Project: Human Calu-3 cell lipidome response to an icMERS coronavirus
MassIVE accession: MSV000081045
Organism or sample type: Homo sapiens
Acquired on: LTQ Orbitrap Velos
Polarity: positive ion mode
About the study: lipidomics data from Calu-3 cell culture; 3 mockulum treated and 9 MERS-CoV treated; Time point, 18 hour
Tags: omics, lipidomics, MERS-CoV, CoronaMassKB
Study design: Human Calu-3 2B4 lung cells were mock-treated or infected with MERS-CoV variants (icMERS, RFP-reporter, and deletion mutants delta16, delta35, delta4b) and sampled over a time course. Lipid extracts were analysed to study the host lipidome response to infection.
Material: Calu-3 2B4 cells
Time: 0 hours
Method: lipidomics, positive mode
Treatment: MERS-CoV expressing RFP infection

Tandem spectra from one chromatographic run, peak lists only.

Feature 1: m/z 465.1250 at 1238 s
- (171.1708 | 63)
- (265.2502 | 66)
- (283.2480 | 185)
- (333.2769 | 63)
- (380.0660 | 76)
- (387.4460 | 86)
- (391.3934 | 72)
- (405.3524 | 190)
- (407.3410 | 81)
- (428.8155 | 57)
- (429.4929 | 134)
- (446.4334 | 265)
- (447.4215 | 999)
- (448.4376 | 185)

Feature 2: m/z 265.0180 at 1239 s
- (95.0658 | 80)
- (97.1084 | 60)
- (109.0468 | 75)
- (123.0860 | 79)
- (135.0376 | 67)
- (137.0925 | 96)
- (149.0856 | 90)
- (151.1553 | 68)
- (169.1976 | 61)
- (191.1704 | 82)
- (206.1631 | 164)
- (207.1295 | 74)
- (246.2372 | 95)
- (247.1911 | 999)

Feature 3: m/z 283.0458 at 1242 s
- (95.0392 | 44)
- (109.0312 | 42)
- (123.0230 | 48)
- (137.0997 | 40)
- (149.0577 | 41)
- (151.0832 | 42)
- (163.0868 | 45)
- (212.1734 | 38)
- (226.2842 | 38)
- (247.2306 | 533)
- (248.2236 | 174)
- (265.2555 | 999)
- (266.2430 | 272)
- (267.1036 | 40)

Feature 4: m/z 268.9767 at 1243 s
- (97.0984 | 47)
- (109.1179 | 71)
- (123.0939 | 50)
- (137.0863 | 56)
- (163.0754 | 57)
- (186.9815 | 111)
- (209.0707 | 67)
- (222.9862 | 73)
- (227.1416 | 73)
- (233.1206 | 337)
- (237.1987 | 83)
- (250.2976 | 52)
- (251.1549 | 999)
- (252.2184 | 127)

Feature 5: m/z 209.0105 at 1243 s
- (97.0638 | 172)
- (114.8600 | 153)
- (116.8821 | 177)
- (121.1010 | 247)
- (128.9527 | 317)
- (131.0486 | 252)
- (149.1073 | 223)
- (167.1181 | 173)
- (191.0001 | 391)
- (191.1109 | 279)
- (191.1426 | 326)
- (191.1774 | 249)
- (192.9803 | 405)
- (209.0138 | 999)

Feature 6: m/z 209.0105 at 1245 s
- (122.9762 | 77)
- (135.0524 | 50)
- (137.1040 | 40)
- (148.9971 | 275)
- (151.1105 | 147)
- (153.0709 | 114)
- (163.1568 | 142)
- (167.0196 | 133)
- (167.9458 | 148)
- (173.1211 | 48)
- (181.1288 | 61)
- (191.1635 | 999)
- (192.8558 | 556)
- (193.8879 | 111)

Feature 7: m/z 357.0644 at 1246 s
- (91.0568 | 28)
- (128.9528 | 21)
- (266.9981 | 330)
- (267.9984 | 338)
- (268.9951 | 996)
- (270.9739 | 39)
- (285.0087 | 332)
- (286.0092 | 360)
- (287.0058 | 999)
- (296.2933 | 52)
- (341.0349 | 42)
- (357.0665 | 630)

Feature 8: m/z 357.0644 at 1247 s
- (245.0832 | 22)
- (266.9628 | 137)
- (267.9990 | 190)
- (268.9595 | 999)
- (269.9506 | 48)
- (270.9569 | 51)
- (283.2984 | 24)
- (284.9213 | 50)
- (286.0547 | 32)
- (286.9535 | 186)
- (296.3492 | 115)
- (339.2747 | 150)
- (340.3005 | 43)
- (341.1200 | 100)

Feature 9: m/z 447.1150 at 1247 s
- (128.9525 | 54)
- (147.0650 | 172)
- (149.0444 | 217)
- (149.0615 | 41)
- (151.0412 | 69)
- (223.0654 | 40)
- (225.0419 | 54)
- (326.9851 | 69)
- (341.0158 | 182)
- (342.0164 | 143)
- (343.0140 | 999)
- (359.0255 | 63)
- (360.0284 | 72)
- (361.0245 | 496)

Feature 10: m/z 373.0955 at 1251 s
- (268.9951 | 78)
- (283.2618 | 999)
- (284.2651 | 209)
- (287.0056 | 84)
- (316.1611 | 27)
- (357.0662 | 83)

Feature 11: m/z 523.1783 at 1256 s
- (104.1063 | 357)
- (105.1095 | 61)
- (184.0726 | 999)
- (185.0761 | 231)
- (504.3424 | 24)
- (505.3460 | 109)

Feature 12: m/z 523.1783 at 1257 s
- (184.0166 | 339)
- (185.1111 | 82)
- (364.4157 | 45)
- (365.3382 | 68)
- (463.4380 | 70)
- (465.5050 | 33)
- (479.2181 | 21)
- (504.4564 | 181)
- (505.4445 | 999)
- (506.3356 | 22)

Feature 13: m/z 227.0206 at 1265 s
- (97.0988 | 83)
- (99.0500 | 72)
- (111.0103 | 51)
- (124.0480 | 52)
- (167.1097 | 270)
- (168.2079 | 81)
- (169.0627 | 165)
- (181.1933 | 171)
- (185.1638 | 104)
- (191.1768 | 382)
- (199.1543 | 103)
- (209.0856 | 999)
- (210.1223 | 156)
- (210.9785 | 444)

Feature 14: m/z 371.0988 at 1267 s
- (116.9675 | 70)
- (149.0443 | 64)
- (195.0354 | 416)
- (266.9981 | 950)
- (268.9489 | 33)
- (268.9770 | 38)
- (281.0500 | 126)
- (285.0086 | 965)
- (299.0603 | 53)
- (310.9961 | 28)
- (339.0368 | 50)
- (355.0684 | 999)

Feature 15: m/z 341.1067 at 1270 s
- (128.9532 | 118)
- (298.3092 | 909)
- (299.3129 | 179)
- (312.3250 | 340)
- (313.3276 | 86)
- (324.9855 | 999)
- (326.9616 | 63)

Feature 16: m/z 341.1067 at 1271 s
- (137.0464 | 93)
- (219.0178 | 70)
- (267.1391 | 98)
- (281.2273 | 191)
- (285.1191 | 194)
- (298.2593 | 999)
- (299.2535 | 461)
- (312.3747 | 406)
- (313.3438 | 261)
- (322.3340 | 98)
- (323.2073 | 559)
- (324.3161 | 249)
- (324.9764 | 810)
- (325.9577 | 625)

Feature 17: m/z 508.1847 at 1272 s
- (149.0291 | 132)
- (166.9827 | 115)
- (223.0167 | 226)
- (297.0214 | 280)
- (371.0612 | 611)
- (421.2224 | 550)
- (423.2762 | 70)
- (445.1212 | 905)
- (461.1712 | 55)
- (462.3544 | 239)
- (463.1085 | 999)
- (489.4976 | 89)
- (490.4623 | 109)
- (491.4971 | 69)

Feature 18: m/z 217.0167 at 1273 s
- (128.9676 | 90)
- (135.0949 | 106)
- (146.1262 | 45)
- (147.0009 | 128)
- (154.9868 | 614)
- (157.0496 | 999)
- (158.0366 | 93)
- (159.0759 | 46)
- (161.1391 | 111)
- (173.0650 | 594)
- (174.1803 | 66)
- (176.0168 | 220)
- (193.9763 | 45)
- (199.0835 | 773)

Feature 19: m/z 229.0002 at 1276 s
- (155.1017 | 168)
- (168.1615 | 104)
- (169.0727 | 286)
- (172.8995 | 436)
- (177.1696 | 158)
- (184.0891 | 85)
- (186.1784 | 99)
- (187.0869 | 253)
- (193.1668 | 227)
- (197.2392 | 93)
- (201.1508 | 205)
- (211.0187 | 999)
- (212.1230 | 617)
- (212.9589 | 247)

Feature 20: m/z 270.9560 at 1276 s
- (101.1304 | 240)
- (102.0910 | 232)
- (128.9530 | 999)
- (143.0266 | 186)
- (143.9622 | 201)
- (150.0129 | 212)
- (161.8460 | 178)
- (189.8507 | 188)
- (211.1420 | 271)
- (215.1414 | 416)
- (243.1395 | 288)
- (250.9900 | 194)

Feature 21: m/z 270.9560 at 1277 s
- (170.0975 | 76)
- (177.1173 | 91)
- (185.1333 | 83)
- (197.0500 | 70)
- (201.1622 | 94)
- (211.1275 | 193)
- (213.0654 | 53)
- (217.1463 | 57)
- (225.1407 | 130)
- (229.1186 | 116)
- (234.9725 | 145)
- (243.1387 | 62)
- (252.1873 | 110)
- (253.2296 | 999)

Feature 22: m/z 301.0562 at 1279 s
- (134.9924 | 109)
- (149.0630 | 123)
- (153.0633 | 153)
- (189.0434 | 103)
- (201.1814 | 95)
- (217.1631 | 999)
- (227.1409 | 94)
- (240.2826 | 145)
- (243.2369 | 90)
- (245.2725 | 149)
- (259.2384 | 80)
- (273.3014 | 71)
- (283.2928 | 569)
- (285.0360 | 303)

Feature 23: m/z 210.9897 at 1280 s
- (123.1207 | 76)
- (137.0612 | 83)
- (147.1235 | 44)
- (149.1346 | 40)
- (151.1361 | 107)
- (153.1235 | 46)
- (165.2081 | 187)
- (167.2105 | 35)
- (168.1653 | 42)
- (169.0159 | 166)
- (175.1902 | 79)
- (192.2076 | 56)
- (193.0926 | 999)
- (194.9719 | 106)

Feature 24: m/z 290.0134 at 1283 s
- (106.0960 | 190)
- (148.9862 | 826)
- (150.0722 | 217)
- (177.1405 | 184)
- (191.1209 | 753)
- (192.0936 | 214)
- (205.1324 | 248)
- (229.2570 | 157)
- (230.1830 | 135)
- (233.1777 | 274)
- (247.9626 | 128)
- (271.1529 | 688)
- (272.2609 | 371)
- (273.1603 | 999)

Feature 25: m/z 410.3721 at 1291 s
- (217.0077 | 190)
- (333.0479 | 145)
- (337.2511 | 38)
- (340.3349 | 42)
- (349.3937 | 49)
- (350.3169 | 196)
- (351.2291 | 51)
- (352.2978 | 125)
- (354.1896 | 48)
- (364.3884 | 70)
- (368.2835 | 43)
- (369.1251 | 999)
- (392.2685 | 551)
- (393.2639 | 373)

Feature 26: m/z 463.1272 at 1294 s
- (128.9534 | 96)
- (203.8718 | 58)
- (217.2331 | 48)
- (254.9171 | 49)
- (293.2674 | 48)
- (356.0798 | 51)
- (368.9064 | 53)
- (401.2399 | 76)
- (405.3316 | 156)
- (418.2341 | 73)
- (419.2465 | 999)
- (420.2534 | 476)
- (445.3687 | 83)

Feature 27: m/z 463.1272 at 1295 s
- (255.1442 | 104)
- (401.2350 | 418)
- (402.2740 | 360)
- (405.3337 | 237)
- (417.3599 | 85)
- (418.2126 | 95)
- (419.2238 | 716)
- (420.2687 | 410)
- (427.3644 | 138)
- (435.2535 | 90)
- (444.4659 | 423)
- (445.4049 | 999)
- (446.2343 | 472)
- (454.4606 | 85)

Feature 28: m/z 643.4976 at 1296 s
- (377.2521 | 36)
- (378.2596 | 16)
- (445.3145 | 214)
- (475.3120 | 30)
- (489.3763 | 91)
- (501.3770 | 21)
- (514.3823 | 11)
- (531.3743 | 416)
- (557.4385 | 115)
- (571.4539 | 10)
- (628.4781 | 10)
- (643.4987 | 999)

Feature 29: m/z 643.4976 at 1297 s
- (378.2946 | 47)
- (445.3808 | 153)
- (475.3874 | 45)
- (489.4525 | 46)
- (501.4263 | 39)
- (531.4389 | 999)
- (557.5172 | 190)
- (587.5460 | 22)

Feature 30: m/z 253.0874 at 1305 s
- (59.0113 | 265)
- (95.0840 | 111)
- (108.9913 | 126)
- (123.0926 | 101)
- (151.0345 | 121)
- (169.0831 | 96)
- (192.9576 | 330)
- (195.0375 | 464)
- (196.1644 | 188)
- (197.1875 | 123)
- (207.2127 | 96)
- (211.0009 | 508)
- (217.1660 | 153)
- (235.1909 | 999)

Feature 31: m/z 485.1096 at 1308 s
- (104.1063 | 135)
- (105.1099 | 53)
- (107.0968 | 14)
- (119.9875 | 13)
- (133.1008 | 19)
- (167.9791 | 201)
- (169.9837 | 31)
- (184.0743 | 17)
- (204.2320 | 15)
- (377.8640 | 19)
- (422.2115 | 36)
- (423.2201 | 394)
- (424.2225 | 76)
- (485.1105 | 999)

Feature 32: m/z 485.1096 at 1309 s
- (104.0251 | 56)
- (105.0090 | 62)
- (167.8934 | 156)
- (353.1872 | 50)
- (411.3874 | 63)
- (422.1444 | 147)
- (423.2042 | 999)
- (424.2478 | 331)
- (425.3145 | 94)
- (427.3261 | 106)
- (466.4638 | 154)
- (467.4155 | 375)
- (468.3433 | 108)
- (476.2076 | 78)

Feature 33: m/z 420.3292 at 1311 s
- (171.0745 | 596)
- (266.2534 | 522)
- (403.2623 | 999)

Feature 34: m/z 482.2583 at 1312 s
- (104.1066 | 524)
- (167.9793 | 354)
- (184.0729 | 72)
- (421.2076 | 933)
- (439.2181 | 35)
- (482.2605 | 999)

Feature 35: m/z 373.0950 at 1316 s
- (128.9538 | 52)
- (149.0594 | 71)
- (233.2264 | 40)
- (246.9599 | 82)
- (266.9989 | 112)
- (268.0004 | 47)
- (268.9949 | 464)
- (283.0453 | 38)
- (283.2620 | 572)
- (284.2660 | 95)
- (285.0092 | 105)
- (286.0083 | 71)
- (287.0062 | 396)
- (357.0664 | 999)

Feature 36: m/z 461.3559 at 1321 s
- (100.1116 | 26)
- (128.9527 | 32)
- (401.2407 | 102)
- (418.2413 | 50)
- (419.2501 | 999)
- (420.3309 | 20)

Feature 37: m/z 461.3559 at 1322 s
- (309.3425 | 81)
- (351.2567 | 330)
- (377.3103 | 78)
- (401.2457 | 885)
- (402.2713 | 113)
- (403.3719 | 72)
- (404.3466 | 58)
- (405.3810 | 91)
- (418.2315 | 182)
- (419.2424 | 999)
- (420.2639 | 88)
- (426.4392 | 61)
- (444.3823 | 521)
- (445.1870 | 564)

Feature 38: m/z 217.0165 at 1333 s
- (114.1135 | 45)
- (114.9862 | 53)
- (129.0831 | 52)
- (133.0027 | 57)
- (154.9432 | 325)
- (157.0776 | 999)
- (158.1260 | 47)
- (161.0965 | 85)
- (173.0273 | 531)
- (175.0480 | 96)
- (176.0190 | 137)
- (189.0878 | 152)
- (199.0682 | 557)
- (199.9976 | 53)

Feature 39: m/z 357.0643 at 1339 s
- (265.2556 | 47)
- (267.0958 | 172)
- (267.9562 | 159)
- (268.9685 | 999)
- (283.2819 | 51)
- (285.0267 | 48)
- (286.8970 | 355)
- (296.2953 | 98)
- (297.2200 | 126)
- (301.2204 | 63)
- (338.3407 | 180)
- (339.2723 | 380)
- (340.1831 | 87)
- (341.1475 | 97)

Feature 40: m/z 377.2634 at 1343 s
- (123.1045 | 94)
- (195.0706 | 308)
- (249.0805 | 88)
- (251.0623 | 115)
- (275.1702 | 180)
- (289.2782 | 95)
- (293.1128 | 210)
- (317.2791 | 150)
- (319.2860 | 69)
- (321.2581 | 82)
- (331.2992 | 117)
- (335.2529 | 73)
- (359.2836 | 999)
- (360.2639 | 184)

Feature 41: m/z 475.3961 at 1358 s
- (209.1063 | 32)
- (321.2256 | 263)
- (322.2675 | 32)
- (363.2610 | 999)
- (364.2400 | 108)
- (376.2383 | 50)
- (403.4534 | 74)
- (419.2561 | 51)
- (457.4890 | 42)
- (460.4229 | 174)
- (461.4098 | 36)

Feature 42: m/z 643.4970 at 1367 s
- (140.1065 | 186)
- (154.1223 | 46)
- (377.2521 | 100)
- (378.2597 | 214)
- (445.3145 | 999)
- (475.3121 | 343)
- (489.3767 | 130)
- (490.3835 | 100)
- (501.3764 | 123)
- (529.4437 | 76)
- (531.3738 | 290)
- (557.4385 | 716)
- (587.4364 | 65)
- (643.4893 | 438)

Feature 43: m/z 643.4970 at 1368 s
- (378.2205 | 225)
- (445.2973 | 164)
- (460.4537 | 63)
- (475.3322 | 208)
- (489.4121 | 40)
- (490.4294 | 356)
- (501.4085 | 62)
- (516.4721 | 52)
- (531.3751 | 999)
- (556.6801 | 46)
- (557.4771 | 872)
- (587.4773 | 236)
- (613.5513 | 310)
- (625.4514 | 72)

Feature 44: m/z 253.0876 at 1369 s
- (59.0749 | 132)
- (71.0021 | 240)
- (81.0478 | 176)
- (94.9768 | 173)
- (97.1201 | 160)
- (109.0255 | 274)
- (123.1299 | 156)
- (137.0222 | 147)
- (151.0025 | 175)
- (193.0897 | 395)
- (194.9701 | 270)
- (207.0914 | 134)
- (210.9651 | 461)
- (235.1234 | 999)

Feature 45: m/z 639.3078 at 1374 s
- (337.0233 | 24)
- (338.0260 | 27)
- (339.0268 | 23)
- (393.0846 | 41)
- (394.0877 | 76)
- (395.0896 | 62)
- (471.1219 | 22)
- (525.1759 | 23)
- (526.1814 | 139)
- (527.1836 | 290)
- (582.2438 | 212)
- (583.2462 | 999)
- (639.3094 | 143)

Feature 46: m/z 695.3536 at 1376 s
- (579.8110 | 200)
- (597.6133 | 396)
- (610.3250 | 329)
- (619.5850 | 169)
- (634.4708 | 182)
- (635.6130 | 190)
- (636.6330 | 163)
- (637.4980 | 590)
- (651.4683 | 273)
- (659.6998 | 176)
- (665.6925 | 242)
- (676.7553 | 248)
- (677.5840 | 999)
- (678.5632 | 594)

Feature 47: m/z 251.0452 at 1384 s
- (113.0526 | 57)
- (121.1316 | 48)
- (122.9847 | 174)
- (149.0940 | 72)
- (151.1001 | 64)
- (174.9561 | 93)
- (187.2124 | 55)
- (191.0595 | 108)
- (193.1294 | 122)
- (205.1282 | 68)
- (209.0953 | 56)
- (215.1948 | 75)
- (232.2785 | 51)
- (233.1394 | 999)

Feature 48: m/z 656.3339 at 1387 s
- (357.1954 | 70)
- (469.1505 | 45)
- (571.1927 | 102)
- (579.4678 | 49)
- (595.2487 | 48)
- (596.2073 | 60)
- (597.6467 | 80)
- (611.5736 | 167)
- (637.7695 | 83)
- (638.7252 | 354)
- (639.4389 | 999)
- (640.3029 | 56)
- (643.7086 | 75)
- (647.6718 | 45)

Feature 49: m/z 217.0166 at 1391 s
- (95.0187 | 153)
- (111.0037 | 97)
- (115.0046 | 72)
- (132.9654 | 70)
- (135.0805 | 49)
- (155.0691 | 658)
- (157.0121 | 999)
- (157.8801 | 123)
- (171.0775 | 67)
- (173.0019 | 580)
- (175.0842 | 196)
- (176.0222 | 264)
- (189.1462 | 116)
- (199.0400 | 777)

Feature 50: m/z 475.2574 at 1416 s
- (100.1115 | 36)
- (289.0613 | 104)
- (307.0720 | 165)
- (345.1238 | 464)
- (363.1345 | 719)
- (376.2583 | 60)
- (401.1862 | 578)
- (419.1968 | 999)
- (431.2505 | 38)
- (475.2596 | 38)

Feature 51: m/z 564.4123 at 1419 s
- (424.4091 | 30)
- (480.4271 | 999)
- (481.4181 | 278)
- (508.4100 | 410)
- (509.4104 | 109)
- (546.4726 | 71)
- (547.4070 | 104)

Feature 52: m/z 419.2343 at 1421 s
- (116.9861 | 340)
- (181.0532 | 25)
- (193.0067 | 202)
- (219.0521 | 90)
- (221.0715 | 422)
- (297.1099 | 999)
- (341.2896 | 21)
- (345.2267 | 20)
- (363.1310 | 70)
- (383.3967 | 20)
- (401.2904 | 211)
- (402.4351 | 21)

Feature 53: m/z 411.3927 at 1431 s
- (216.9312 | 999)
- (221.1145 | 103)
- (225.2037 | 71)
- (299.2954 | 145)
- (309.3569 | 75)
- (337.2493 | 92)
- (351.3518 | 159)
- (353.1937 | 129)
- (355.2545 | 81)
- (365.2593 | 99)
- (369.2253 | 141)
- (375.2492 | 108)
- (393.3399 | 932)
- (394.3842 | 324)

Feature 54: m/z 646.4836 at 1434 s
- (475.4279 | 116)
- (487.4492 | 31)
- (492.5372 | 93)
- (518.5032 | 25)
- (534.4294 | 999)
- (535.4328 | 73)
- (541.5691 | 143)
- (542.5338 | 28)
- (574.5872 | 41)
- (599.5690 | 284)
- (600.6613 | 34)
- (628.5822 | 51)
- (631.5503 | 272)
- (632.6703 | 51)

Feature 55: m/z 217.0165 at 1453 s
- (111.1091 | 86)
- (120.9862 | 32)
- (128.9916 | 44)
- (135.1484 | 33)
- (146.9785 | 86)
- (154.9804 | 419)
- (157.0423 | 999)
- (158.0226 | 120)
- (161.1132 | 49)
- (173.0658 | 322)
- (175.0576 | 34)
- (176.0069 | 169)
- (189.2365 | 85)
- (199.1670 | 611)

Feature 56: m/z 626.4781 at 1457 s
- (283.2377 | 377)
- (415.3909 | 25)
- (514.4148 | 77)
- (565.5186 | 24)
- (566.2555 | 59)
- (567.3251 | 24)
- (584.8309 | 25)
- (590.3885 | 31)
- (608.3266 | 138)
- (609.4784 | 999)

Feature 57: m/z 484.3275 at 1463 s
- (95.0846 | 23)
- (106.8589 | 20)
- (125.0951 | 38)
- (129.9665 | 27)
- (155.0096 | 26)
- (244.7262 | 20)
- (312.3166 | 37)
- (329.1693 | 39)
- (341.3036 | 250)
- (342.3071 | 205)
- (343.3102 | 999)
- (349.1562 | 22)
- (399.2797 | 34)
- (407.7119 | 21)

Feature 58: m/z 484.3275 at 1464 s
- (341.3624 | 50)
- (342.4105 | 32)
- (343.3467 | 175)
- (423.3617 | 28)
- (464.4052 | 38)
- (466.3647 | 999)
- (467.4243 | 53)

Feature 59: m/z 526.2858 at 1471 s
- (104.1067 | 29)
- (167.9791 | 239)
- (184.0727 | 70)
- (185.0760 | 33)
- (185.9894 | 20)
- (465.2334 | 999)
- (483.2429 | 46)
- (526.2856 | 702)

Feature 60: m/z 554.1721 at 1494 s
- (223.0543 | 21)
- (355.0843 | 26)
- (371.0574 | 999)
- (492.4595 | 25)
- (519.2107 | 115)
- (535.5403 | 65)
- (536.5284 | 179)
- (537.4212 | 153)

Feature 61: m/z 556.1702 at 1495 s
- (249.2524 | 48)
- (311.2944 | 64)
- (371.1123 | 379)
- (372.0835 | 331)
- (373.1307 | 999)
- (461.1447 | 39)
- (469.4197 | 64)
- (471.1891 | 59)
- (513.4601 | 41)
- (520.4396 | 72)
- (521.2614 | 70)
- (537.5137 | 89)
- (538.4517 | 417)
- (539.3452 | 314)

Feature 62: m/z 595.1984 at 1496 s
- (335.1720 | 143)
- (401.1736 | 176)
- (509.5509 | 141)
- (517.4750 | 237)
- (519.3760 | 170)
- (521.4045 | 278)
- (535.3782 | 523)
- (536.4235 | 142)
- (537.4739 | 458)
- (551.9943 | 145)
- (563.5323 | 197)
- (576.6573 | 405)
- (577.4739 | 999)
- (578.8807 | 455)

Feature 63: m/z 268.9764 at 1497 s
- (95.0845 | 12)
- (97.0998 | 8)
- (97.1346 | 6)
- (98.8524 | 5)
- (104.9920 | 21)
- (107.1425 | 5)
- (109.1008 | 9)
- (121.1014 | 5)
- (233.2250 | 7)
- (237.9177 | 10)
- (251.9647 | 8)
- (252.9659 | 15)
- (268.9773 | 999)

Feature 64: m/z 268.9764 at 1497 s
- (123.0683 | 49)
- (127.1334 | 48)
- (137.1123 | 57)
- (149.1944 | 59)
- (181.1588 | 47)
- (187.0910 | 133)
- (209.1729 | 157)
- (211.1724 | 47)
- (213.2037 | 66)
- (223.2726 | 108)
- (227.2123 | 57)
- (233.2787 | 284)
- (251.1879 | 999)
- (252.2552 | 122)

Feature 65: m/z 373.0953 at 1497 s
- (149.0442 | 32)
- (151.0408 | 28)
- (266.9983 | 167)
- (267.9981 | 117)
- (268.9951 | 678)
- (270.9744 | 25)
- (283.0473 | 94)
- (283.2621 | 24)
- (285.0089 | 199)
- (286.0092 | 118)
- (287.0058 | 664)
- (301.0579 | 50)
- (341.0345 | 45)
- (357.0665 | 999)

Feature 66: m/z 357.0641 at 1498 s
- (266.9983 | 167)
- (267.9982 | 191)
- (268.9951 | 400)
- (269.9775 | 8)
- (270.9743 | 13)
- (285.0086 | 152)
- (286.0089 | 197)
- (287.0059 | 414)
- (340.0371 | 9)
- (341.0335 | 23)
- (357.0664 | 999)

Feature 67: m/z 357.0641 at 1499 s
- (265.2968 | 67)
- (266.9830 | 289)
- (268.0295 | 221)
- (269.0110 | 999)
- (271.0693 | 51)
- (285.0588 | 51)
- (286.1333 | 36)
- (286.9878 | 177)
- (339.3109 | 44)
- (341.1020 | 90)

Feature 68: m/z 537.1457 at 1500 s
- (281.0726 | 179)
- (282.1646 | 174)
- (343.1673 | 103)
- (419.7747 | 151)
- (463.3110 | 208)
- (477.2642 | 231)
- (479.1104 | 291)
- (493.4087 | 110)
- (501.5515 | 161)
- (503.2824 | 84)
- (504.0797 | 474)
- (518.3008 | 181)
- (519.3386 | 737)
- (520.1337 | 999)

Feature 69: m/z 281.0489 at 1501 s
- (95.1335 | 53)
- (109.0522 | 55)
- (135.1171 | 56)
- (151.1373 | 55)
- (165.2083 | 53)
- (179.1176 | 48)
- (211.1871 | 55)
- (221.2502 | 75)
- (223.1625 | 124)
- (225.0688 | 47)
- (245.2556 | 244)
- (246.1386 | 131)
- (263.1750 | 999)
- (264.1911 | 275)

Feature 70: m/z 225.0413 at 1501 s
- (151.1215 | 32)
- (166.9566 | 109)
- (168.1384 | 27)
- (182.1547 | 24)
- (207.0316 | 132)
- (207.1479 | 31)
- (207.1858 | 28)
- (209.0279 | 999)
- (211.0075 | 88)

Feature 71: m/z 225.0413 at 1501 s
- (207.0560 | 208)
- (208.2047 | 49)
- (209.0140 | 999)
- (209.8594 | 30)
- (210.9618 | 102)

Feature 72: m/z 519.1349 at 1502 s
- (95.0410 | 55)
- (128.9531 | 81)
- (147.0650 | 313)
- (149.0446 | 477)
- (164.9204 | 70)
- (221.0838 | 124)
- (281.0500 | 999)
- (299.0604 | 530)
- (326.9652 | 285)
- (341.0155 | 74)
- (344.9753 | 216)
- (372.7627 | 56)
- (415.0367 | 86)
- (487.5862 | 51)

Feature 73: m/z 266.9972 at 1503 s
- (223.9779 | 16)
- (224.9779 | 53)
- (250.9659 | 14)
- (266.9982 | 999)

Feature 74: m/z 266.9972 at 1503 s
- (95.1195 | 77)
- (97.0666 | 99)
- (108.9710 | 104)
- (123.0296 | 137)
- (165.0757 | 101)
- (168.9792 | 221)
- (179.0255 | 111)
- (207.0173 | 282)
- (209.0710 | 176)
- (221.2070 | 88)
- (231.2531 | 181)
- (248.1997 | 501)
- (249.1347 | 999)
- (250.1397 | 87)

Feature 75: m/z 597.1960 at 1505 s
- (372.1230 | 138)
- (375.1290 | 131)
- (397.1223 | 116)
- (503.1779 | 120)
- (511.9850 | 134)
- (520.5983 | 136)
- (521.4521 | 161)
- (523.4501 | 189)
- (537.3033 | 294)
- (539.3904 | 265)
- (549.6125 | 135)
- (578.8104 | 332)
- (579.4903 | 999)
- (580.4263 | 629)

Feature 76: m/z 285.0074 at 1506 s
- (160.9753 | 318)
- (164.9199 | 621)
- (211.0951 | 322)
- (222.9658 | 256)
- (229.1599 | 241)
- (249.2475 | 678)
- (266.9990 | 706)
- (267.1696 | 213)
- (267.2603 | 348)
- (268.9772 | 999)
- (285.0090 | 708)

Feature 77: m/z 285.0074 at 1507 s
- (123.0967 | 29)
- (186.0794 | 131)
- (197.0453 | 56)
- (211.1165 | 39)
- (225.2075 | 39)
- (227.1501 | 34)
- (229.1293 | 50)
- (239.1862 | 43)
- (242.2562 | 28)
- (243.2233 | 30)
- (248.2581 | 32)
- (249.2632 | 245)
- (267.2515 | 588)
- (268.9211 | 999)

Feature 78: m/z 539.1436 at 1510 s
- (184.0145 | 206)
- (283.3177 | 49)
- (284.2893 | 59)
- (445.3282 | 55)
- (454.1089 | 49)
- (465.4349 | 58)
- (478.8074 | 111)
- (479.4395 | 178)
- (481.3734 | 125)
- (503.4114 | 79)
- (506.0719 | 152)
- (520.4681 | 325)
- (521.4331 | 902)
- (522.3339 | 999)

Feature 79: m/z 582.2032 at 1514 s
- (291.1919 | 70)
- (355.0688 | 65)
- (376.2566 | 140)
- (377.2615 | 135)
- (413.2987 | 150)
- (440.2904 | 105)
- (441.2924 | 302)
- (442.2946 | 94)
- (468.1010 | 107)
- (496.3527 | 139)
- (497.3544 | 999)
- (498.3567 | 260)
- (525.3511 | 194)
- (542.1189 | 517)

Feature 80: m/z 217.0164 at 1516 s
- (83.0720 | 82)
- (115.0274 | 60)
- (119.0816 | 35)
- (128.9797 | 82)
- (154.9951 | 534)
- (155.8112 | 28)
- (157.0200 | 999)
- (157.9909 | 109)
- (173.1487 | 588)
- (175.1127 | 59)
- (175.9078 | 270)
- (189.1249 | 69)
- (198.2266 | 44)
- (199.1453 | 500)

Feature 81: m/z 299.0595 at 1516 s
- (95.0850 | 999)
- (187.0951 | 605)
- (229.1619 | 774)
- (274.9542 | 739)

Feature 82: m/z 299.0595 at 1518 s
- (123.0629 | 62)
- (182.1355 | 59)
- (199.1193 | 120)
- (211.0164 | 85)
- (239.2973 | 112)
- (243.2131 | 108)
- (247.2708 | 67)
- (248.2903 | 63)
- (253.2896 | 124)
- (257.1873 | 79)
- (263.2631 | 159)
- (281.1127 | 999)
- (282.2408 | 159)
- (283.0488 | 316)

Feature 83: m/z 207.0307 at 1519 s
- (123.1386 | 242)
- (125.0201 | 118)
- (128.9874 | 250)
- (137.1351 | 154)
- (151.0923 | 77)
- (161.1851 | 339)
- (165.1423 | 307)
- (165.9579 | 914)
- (179.1269 | 288)
- (187.9993 | 142)
- (189.1945 | 999)
- (190.0527 | 80)
- (192.9659 | 723)
- (197.1387 | 124)

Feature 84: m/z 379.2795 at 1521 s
- (137.0640 | 44)
- (149.0466 | 47)
- (151.0375 | 52)
- (207.1292 | 52)
- (291.3217 | 61)
- (319.1878 | 189)
- (320.2359 | 47)
- (321.3117 | 51)
- (323.2169 | 127)
- (333.3058 | 55)
- (337.3781 | 55)
- (343.4234 | 83)
- (361.2919 | 999)
- (370.8988 | 63)

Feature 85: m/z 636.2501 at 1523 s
- (184.0797 | 193)
- (357.2756 | 149)
- (371.0774 | 654)
- (495.4295 | 152)
- (518.8792 | 175)
- (573.7262 | 158)
- (576.4871 | 173)
- (578.3533 | 205)
- (590.7727 | 115)
- (591.5727 | 197)
- (594.4236 | 141)
- (617.6796 | 166)
- (618.4517 | 999)
- (619.4366 | 472)

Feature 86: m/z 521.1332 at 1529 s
- (281.0390 | 228)
- (282.0717 | 126)
- (283.0307 | 313)
- (299.1237 | 49)
- (301.0250 | 47)
- (417.1316 | 24)
- (461.3751 | 34)
- (463.3145 | 30)
- (502.6038 | 25)
- (503.5242 | 94)
- (505.0667 | 999)
- (505.6737 | 20)

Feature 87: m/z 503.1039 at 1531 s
- (147.0652 | 441)
- (149.0444 | 710)
- (167.0548 | 51)
- (221.0836 | 250)
- (239.0939 | 50)
- (281.0500 | 999)
- (299.0604 | 454)
- (326.9644 | 348)
- (341.0164 | 228)
- (344.9750 | 243)
- (359.0272 | 108)
- (415.0351 | 464)

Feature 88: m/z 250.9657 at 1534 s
- (109.1049 | 54)
- (123.1187 | 130)
- (151.0799 | 80)
- (174.9873 | 86)
- (177.1166 | 52)
- (191.2128 | 95)
- (193.1744 | 54)
- (195.1493 | 59)
- (209.1134 | 141)
- (209.9945 | 116)
- (215.2519 | 74)
- (228.0758 | 74)
- (232.2517 | 60)
- (233.2149 | 999)

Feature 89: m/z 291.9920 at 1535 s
- (109.0173 | 150)
- (138.0482 | 147)
- (139.9266 | 132)
- (149.0269 | 131)
- (164.8452 | 135)
- (194.1836 | 154)
- (207.0244 | 423)
- (208.1943 | 172)
- (232.0719 | 129)
- (236.2762 | 153)
- (249.1392 | 212)
- (273.2520 | 618)
- (274.1741 | 999)
- (275.1541 | 544)

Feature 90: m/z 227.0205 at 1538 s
- (97.8814 | 331)
- (109.1009 | 516)
- (124.9371 | 585)
- (128.9532 | 689)
- (162.9924 | 649)
- (167.1527 | 570)
- (184.9944 | 999)
- (191.1797 | 699)
- (201.2095 | 414)
- (209.1511 | 708)
- (209.1636 | 732)
- (211.0239 | 864)
- (213.0009 | 423)
- (221.0389 | 431)

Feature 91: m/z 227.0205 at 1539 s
- (95.0506 | 45)
- (113.0350 | 87)
- (135.1567 | 61)
- (167.0585 | 223)
- (168.0195 | 40)
- (169.0034 | 214)
- (171.1335 | 97)
- (181.0300 | 104)
- (185.0352 | 107)
- (191.1015 | 355)
- (192.1615 | 48)
- (209.0791 | 999)
- (210.0961 | 97)
- (210.9841 | 504)
